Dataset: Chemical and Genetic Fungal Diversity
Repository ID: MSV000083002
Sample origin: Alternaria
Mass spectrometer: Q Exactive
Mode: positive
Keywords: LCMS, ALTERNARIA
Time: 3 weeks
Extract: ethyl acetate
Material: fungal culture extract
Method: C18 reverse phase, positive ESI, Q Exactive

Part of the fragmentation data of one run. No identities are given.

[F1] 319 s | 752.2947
++++ [50-100%]: 555.1909. ++ [5-20%]: 392.0665, 448.1291, 554.1841, 556.1938.

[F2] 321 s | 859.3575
++++ [50-100%]: 555.1907. ++ [5-20%]: 554.1837, 556.1939, 662.2532. + [0-5%]: 287.1642.

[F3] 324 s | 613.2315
++++ [50-100%]: 307.0138, 391.0713, 416.1281, 613.2322. +++ [20-50%]: 335.0087, 392.0766, 398.1174, 473.1860. ++ [5-20%]: 274.0651, 276.0806, 277.0881, 294.0913, 308.0168, 309.0780, 334.0739, 352.1124, 363.0763, 399.1210, 409.0818, 417.1332, 432.0977, 474.1897.

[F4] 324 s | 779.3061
++++ [50-100%]: 392.0661, 448.1287. ++ [5-20%]: 336.0037, 345.0162, 393.0689, 449.1317. + [0-5%]: 374.0557.

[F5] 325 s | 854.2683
++++ [50-100%]: 523.0923. +++ [20-50%]: 467.0294. ++ [5-20%]: 468.0323, 524.0953.

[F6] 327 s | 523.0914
++++ [50-100%]: 467.0296, 523.0926. ++ [5-20%]: 362.0082, 411.0142, 466.0215, 468.0326. + [0-5%]: 345.0052, 346.0127, 363.0149, 397.0250, 424.0114, 428.0189, 439.0347.

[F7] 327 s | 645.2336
++++ [50-100%]: 392.0664, 448.1289. ++ [5-20%]: 336.0039, 345.0168, 393.0687, 449.1318. + [0-5%]: 374.0559.

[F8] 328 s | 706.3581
++++ [50-100%]: 332.1857. +++ [20-50%]: 357.1696. ++ [5-20%]: 333.1890. + [0-5%]: 339.1588, 375.1784.

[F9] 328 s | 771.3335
++++ [50-100%]: 379.1516, 397.1620. +++ [20-50%]: 323.1617. ++ [5-20%]: 380.1552, 398.1654.

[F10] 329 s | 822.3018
++++ [50-100%]: 392.0666, 448.1291. ++ [5-20%]: 336.0039, 393.0693, 449.1321, 552.2048, 554.1833. + [0-5%]: 345.0165.

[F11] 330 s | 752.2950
++++ [50-100%]: 392.0666, 448.1291, 555.1910. +++ [20-50%]: 420.1787, 556.1940. ++ [5-20%]: 336.0038, 393.0692, 419.1756, 449.1321, 554.1840. + [0-5%]: 421.1812.

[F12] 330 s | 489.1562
++++ [50-100%]: 392.0663, 448.1288. +++ [20-50%]: 336.0038. ++ [5-20%]: 345.0165, 374.0559, 393.0692, 449.1319.

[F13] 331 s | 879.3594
++++ [50-100%]: 392.0667, 448.1293. +++ [20-50%]: 638.2283. ++ [5-20%]: 332.1859, 336.0042, 393.0695, 419.1747, 449.1322, 537.2108, 595.2104, 639.2329, 682.2531. + [0-5%]: 333.1895, 345.0166, 511.1897, 535.1904.

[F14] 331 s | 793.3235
++++ [50-100%]: 392.0666, 448.1291. +++ [20-50%]: 419.1751. ++ [5-20%]: 336.0041, 393.0694, 449.1323, 596.2186. + [0-5%]: 345.0164.

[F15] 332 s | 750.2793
++++ [50-100%]: 392.0663, 448.1288. ++ [5-20%]: 336.0038, 393.0691, 449.1319. + [0-5%]: 345.0165.

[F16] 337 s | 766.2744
++++ [50-100%]: 392.0666, 448.1291. ++ [5-20%]: 336.0039, 393.0694, 449.1321, 525.1810, 569.1705. + [0-5%]: 345.0166, 374.0561.

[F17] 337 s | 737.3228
++++ [50-100%]: 419.1757. +++ [20-50%]: 540.2178. ++ [5-20%]: 420.1775. + [0-5%]: 541.2210.

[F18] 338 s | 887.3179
++++ [50-100%]: 525.1808, 569.1705. +++ [20-50%]: 524.1736, 570.1735. ++ [5-20%]: 349.0607, 376.0475, 405.0869, 482.1652, 496.1805, 497.1855, 510.1574, 526.1845.

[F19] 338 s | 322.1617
++++ [50-100%]: 303.1494, 322.1625. +++ [20-50%]: 247.0908, 248.0944, 259.1601, 319.1541. ++ [5-20%]: 79.0543, 179.0339, 180.0374, 181.0389, 197.0447, 198.0480, 199.0496, 231.1653, 246.0875, 249.0980, 257.1540, 301.1433, 304.1521, 320.1573. + [0-5%]: 258.1576, 285.1391.

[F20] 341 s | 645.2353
++++ [50-100%]: 325.1411, 326.1445, 392.0666, 448.1292. ++ [5-20%]: 327.1472, 336.0039, 341.1357, 342.1393, 345.0164, 393.0694, 449.1323, 456.2381. + [0-5%]: 374.0559.

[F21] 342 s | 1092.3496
++++ [50-100%]: 392.0663, 448.1289. ++ [5-20%]: 336.0039, 345.0165, 393.0692, 449.1319.

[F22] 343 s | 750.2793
++++ [50-100%]: 392.0665, 448.1291. ++ [5-20%]: 336.0040, 393.0692, 449.1321. + [0-5%]: 345.0166.

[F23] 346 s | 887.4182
++++ [50-100%]: 585.2683. +++ [20-50%]: 586.2715. ++ [5-20%]: 318.1425, 339.1315, 438.1999, 465.2113, 525.1807, 569.1707.

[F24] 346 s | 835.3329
++++ [50-100%]: 392.0667, 448.1293, 638.2284. +++ [20-50%]: 639.2313. ++ [5-20%]: 336.0042, 393.0692, 419.1758, 420.1776, 449.1324. + [0-5%]: 442.1313.

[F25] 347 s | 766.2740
++++ [50-100%]: 392.0667, 448.1292. ++ [5-20%]: 336.0040, 393.0695, 449.1323, 525.1812, 569.1704. + [0-5%]: 345.0164, 374.0563.

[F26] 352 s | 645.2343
++++ [50-100%]: 392.0665, 448.1291. ++ [5-20%]: 325.1410, 326.1445, 336.0039, 345.0165, 393.0694, 449.1321. + [0-5%]: 374.0561.

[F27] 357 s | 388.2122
++++ [50-100%]: 388.2084. +++ [20-50%]: 360.2170. ++ [5-20%]: 135.1170, 149.1326, 208.0970, 342.2066. + [0-5%]: 81.0700, 93.0700, 95.0856, 100.0758, 107.0856, 109.1012, 166.0863, 192.0655, 194.0814, 214.1075, 220.0606, 328.1619, 343.2098, 358.2273, 361.2207, 370.1987.

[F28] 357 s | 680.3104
++++ [50-100%]: 465.1320, 609.2615. +++ [20-50%]: 412.1569, 438.1444, 637.2929, 680.3094. ++ [5-20%]: 147.1170, 270.0428, 288.0532, 304.1913, 319.1541, 336.0769, 364.0722, 391.0551, 421.1430, 440.1898, 442.2038, 447.1187, 448.1274, 466.1351, 483.2076, 610.2646.

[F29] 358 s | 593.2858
++++ [50-100%]: 533.2650. +++ [20-50%]: 271.1443, 275.1390, 298.1438, 299.1389, 317.1487, 340.1906, 345.1442, 491.2173, 593.2839. ++ [5-20%]: 120.0837, 124.0787, 147.1201, 152.0740, 217.1260, 233.1183, 343.1280, 346.1444, 388.1908, 395.2771, 434.1970, 534.2686.

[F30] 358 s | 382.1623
++++ [50-100%]: 341.1354, 341.1725, 382.1624. ++ [5-20%]: 322.1414, 340.1593, 342.1385, 342.1761. + [0-5%]: 323.1489.

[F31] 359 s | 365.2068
++++ [50-100%]: 198.1125, 242.0547, 323.1253, 325.1407. +++ [20-50%]: 241.0472, 243.0583, 324.1287. ++ [5-20%]: 168.1019, 199.1160, 319.1537. + [0-5%]: 153.0910.

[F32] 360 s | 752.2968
++++ [50-100%]: 555.1911. +++ [20-50%]: 392.0667, 448.1292, 554.1838. ++ [5-20%]: 449.1326, 526.1890, 556.1943. + [0-5%]: 165.0549, 341.1359, 393.0693.

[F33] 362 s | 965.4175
++++ [50-100%]: 483.2126. +++ [20-50%]: 165.0659, 195.0766. ++ [5-20%]: 177.0659, 484.2157. + [0-5%]: 132.0571.

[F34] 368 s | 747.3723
++++ [50-100%]: 341.1722, 401.1935. +++ [20-50%]: 287.1643. ++ [5-20%]: 111.0442, 165.0547, 259.1693, 281.1513, 342.1756, 369.1674, 402.1976.

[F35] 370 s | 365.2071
++++ [50-100%]: 198.1126, 325.1410. +++ [20-50%]: 168.1020. ++ [5-20%]: 199.1159. + [0-5%]: 153.0910.

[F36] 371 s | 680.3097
++++ [50-100%]: 465.1320, 609.2618. +++ [20-50%]: 412.1570, 438.1444, 637.2908, 680.3018. ++ [5-20%]: 147.1194, 189.1277, 270.0427, 288.0526, 315.0651, 319.1544, 336.0768, 364.0718, 421.1420, 440.1899, 442.2042, 447.1188, 448.1288, 466.1345, 483.2071, 610.2651.

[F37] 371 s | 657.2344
++++ [50-100%]: 392.0664, 448.1289. ++ [5-20%]: 336.0038, 393.0692, 449.1321, 460.1290. + [0-5%]: 345.0166, 657.2322.

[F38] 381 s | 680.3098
++++ [50-100%]: 465.1318, 609.2612. +++ [20-50%]: 412.1568, 438.1445, 637.2926, 680.3037. ++ [5-20%]: 147.1194, 270.0424, 288.0529, 336.0768, 364.0720, 391.0542, 421.1418, 440.1890, 442.2042, 447.1181, 448.1278, 466.1347, 483.2068, 610.2646, 638.2977, 662.2943.

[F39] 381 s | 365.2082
++++ [50-100%]: 198.1126, 325.1409. +++ [20-50%]: 168.1019. ++ [5-20%]: 199.1159, 343.7117, 344.2133. + [0-5%]: 97.0285, 115.0390, 153.0911, 334.7066.

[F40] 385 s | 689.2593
++++ [50-100%]: 392.0666, 448.1292, 492.1555. +++ [20-50%]: 404.0664. ++ [5-20%]: 336.0040, 345.0165, 348.0038, 350.0190, 393.0694, 405.0733, 406.0817, 436.0927, 449.1325, 460.1292, 461.1362, 493.1585, 548.3067. + [0-5%]: 149.1326, 274.1524, 341.1362, 462.1433, 670.4118.

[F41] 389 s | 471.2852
++++ [50-100%]: 304.1907. ++ [5-20%]: 305.1940, 316.1905, 471.2855.

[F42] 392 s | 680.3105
++++ [50-100%]: 465.1320, 609.2615. +++ [20-50%]: 412.1571, 438.1444, 637.2932, 680.3096. ++ [5-20%]: 147.1169, 189.1275, 270.0424, 288.0529, 336.0769, 364.0719, 391.0543, 421.1421, 440.1899, 442.2042, 447.1187, 448.1284, 466.1346, 483.2068, 485.2233, 610.2650.

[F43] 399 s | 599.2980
++++ [50-100%]: 539.2773, 599.2983. ++ [5-20%]: 540.2806. + [0-5%]: 127.0390, 342.2066.

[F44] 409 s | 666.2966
++++ [50-100%]: 451.1163, 595.2466. +++ [20-50%]: 303.1591, 412.1568, 424.1290, 623.2775, 666.2966. ++ [5-20%]: 147.1170, 274.0376, 322.0605, 350.0558, 398.1414, 407.1260, 428.1889, 433.1030, 434.1131, 440.1888, 452.1190, 471.2095, 483.2082, 596.2495, 648.2828.

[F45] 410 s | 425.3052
++++ [50-100%]: 69.0700, 173.0962, 241.1587, 407.2955, 425.3081. +++ [20-50%]: 81.0699, 83.0855, 95.0856, 107.0855, 109.1012, 123.1168, 137.1326, 265.1590, 283.1693, 284.1766, 384.0919, 389.2841, 402.0995. ++ [5-20%]: 93.0699, 97.0648, 121.1012, 223.1481.

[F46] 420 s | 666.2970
++++ [50-100%]: 451.1164, 595.2465. +++ [20-50%]: 303.1591, 412.1571, 424.1291, 596.2502, 623.2772, 666.2957. ++ [5-20%]: 147.1168, 256.0266, 304.1627, 322.0610, 335.1888, 350.0559, 353.1999, 407.1263, 428.1887, 433.1036, 434.1121, 440.1889, 452.1189, 483.2066.

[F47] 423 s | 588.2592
++++ [50-100%]: 330.2062. +++ [20-50%]: 318.2064. ++ [5-20%]: 331.2095, 588.2581.

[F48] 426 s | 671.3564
++++ [50-100%]: 531.3086, 671.3552. +++ [20-50%]: 325.1411, 532.3121.

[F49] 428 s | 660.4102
++++ [50-100%]: 600.3895. +++ [20-50%]: 601.3930. ++ [5-20%]: 74.0226, 95.0842, 217.1224, 233.1173, 250.2530, 296.2583, 302.1023, 324.2533, 325.1409, 344.1492, 362.1596, 540.3318, 582.3790, 660.4108. + [0-5%]: 81.0687, 133.0995, 147.1169, 189.1276, 229.0860, 583.3824.

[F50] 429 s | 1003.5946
++++ [50-100%]: 465.1317, 609.2613, 680.3104. +++ [20-50%]: 412.1567, 637.2930. ++ [5-20%]: 336.0765, 364.0717, 421.1415, 438.1443, 440.1888, 442.2041, 447.1181, 448.1286, 463.1501, 466.1343, 483.2068, 485.2232, 512.2095, 610.2642, 638.2966, 662.3005, 681.3133.

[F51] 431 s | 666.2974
++++ [50-100%]: 451.1164, 595.2468. +++ [20-50%]: 303.1591, 412.1571, 424.1291, 623.2774, 666.2938. ++ [5-20%]: 147.1169, 187.1483, 256.0268, 274.0374, 322.0610, 350.0565, 407.1271, 428.1887, 433.1021, 434.1127, 440.1885, 452.1193, 483.2071, 596.2498, 624.2799.

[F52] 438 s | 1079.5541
++++ [50-100%]: 465.1318, 609.2612, 680.3106. +++ [20-50%]: 412.1568, 438.1442, 637.2930, 681.3137. ++ [5-20%]: 336.0759, 364.0716, 421.1418, 440.1885, 442.2038, 447.1186, 448.1287, 453.1852, 463.1503, 466.1349, 483.2068, 485.2233, 610.2642, 638.2946, 662.3013.

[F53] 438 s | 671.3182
++++ [50-100%]: 327.1567, 671.3185. ++ [5-20%]: 323.1617, 328.1602.

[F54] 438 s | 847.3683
++++ [50-100%]: 392.0663, 448.1291. +++ [20-50%]: 476.1240. ++ [5-20%]: 175.1483, 201.1639, 336.0042, 345.0172, 393.0693, 432.0972, 449.1328, 606.2388, 650.2640. + [0-5%]: 145.1013, 350.0555, 374.0565, 477.1280.

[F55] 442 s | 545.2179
++++ [50-100%]: 271.0602, 287.1642. +++ [20-50%]: 165.0547. ++ [5-20%]: 272.0637, 275.1643, 288.1676. + [0-5%]: 139.0391, 205.0861, 231.1017, 232.1093.

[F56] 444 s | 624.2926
++++ [50-100%]: 314.1751, 624.2927. +++ [20-50%]: 311.1254. ++ [5-20%]: 259.1205, 315.1783, 336.1570. + [0-5%]: 192.0658.

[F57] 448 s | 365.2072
++++ [50-100%]: 325.1410. +++ [20-50%]: 198.1126. ++ [5-20%]: 168.1019, 344.1854, 344.6875.

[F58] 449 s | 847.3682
++++ [50-100%]: 392.0663, 448.1290. +++ [20-50%]: 476.1239. ++ [5-20%]: 175.1481, 201.1639, 336.0040, 345.0171, 393.0691, 432.0974, 449.1334, 606.2385, 650.2639. + [0-5%]: 229.1951, 350.0559, 406.0820, 443.0884, 477.1267, 487.1152.

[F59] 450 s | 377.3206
++++ [50-100%]: 69.0700, 377.3179. +++ [20-50%]: 83.0856, 251.1785. ++ [5-20%]: 57.0702, 67.0544, 70.0734, 81.0700, 95.0856, 107.0856, 109.1013, 123.1169, 125.1326, 157.1013, 159.1171, 183.1170, 211.1486, 249.1638, 250.1680, 252.1850, 253.1950, 293.2264.

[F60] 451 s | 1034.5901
++++ [50-100%]: 465.1319, 609.2614, 680.3107. +++ [20-50%]: 412.1567, 637.2930. ++ [5-20%]: 336.0762, 364.0718, 421.1422, 438.1444, 440.1891, 442.2042, 447.1178, 448.1282, 453.1837, 466.1356, 483.2065, 485.2229, 512.2095, 610.2643, 638.2963, 662.3007, 681.3134.

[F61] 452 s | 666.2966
++++ [50-100%]: 451.1164, 595.2464. +++ [20-50%]: 412.1572, 424.1289, 623.2777, 666.2919. ++ [5-20%]: 303.1590, 322.0613, 350.0562, 398.1414, 407.1266, 428.1886, 433.1027, 434.1122, 440.1893, 452.1191, 471.2078, 483.2081, 596.2500, 621.2811, 622.2863, 648.2845.

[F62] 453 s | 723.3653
++++ [50-100%]: 405.2171, 435.2276, 723.3630. +++ [20-50%]: 417.2170. ++ [5-20%]: 135.1168, 187.0867, 199.0866, 364.1907, 376.1907, 406.2209, 436.2307, 487.2227, 675.3423. + [0-5%]: 149.1325.

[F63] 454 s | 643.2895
++++ [50-100%]: 369.1331. +++ [20-50%]: 135.0805, 191.1068, 314.0785. ++ [5-20%]: 247.0239, 275.1645, 370.1366.
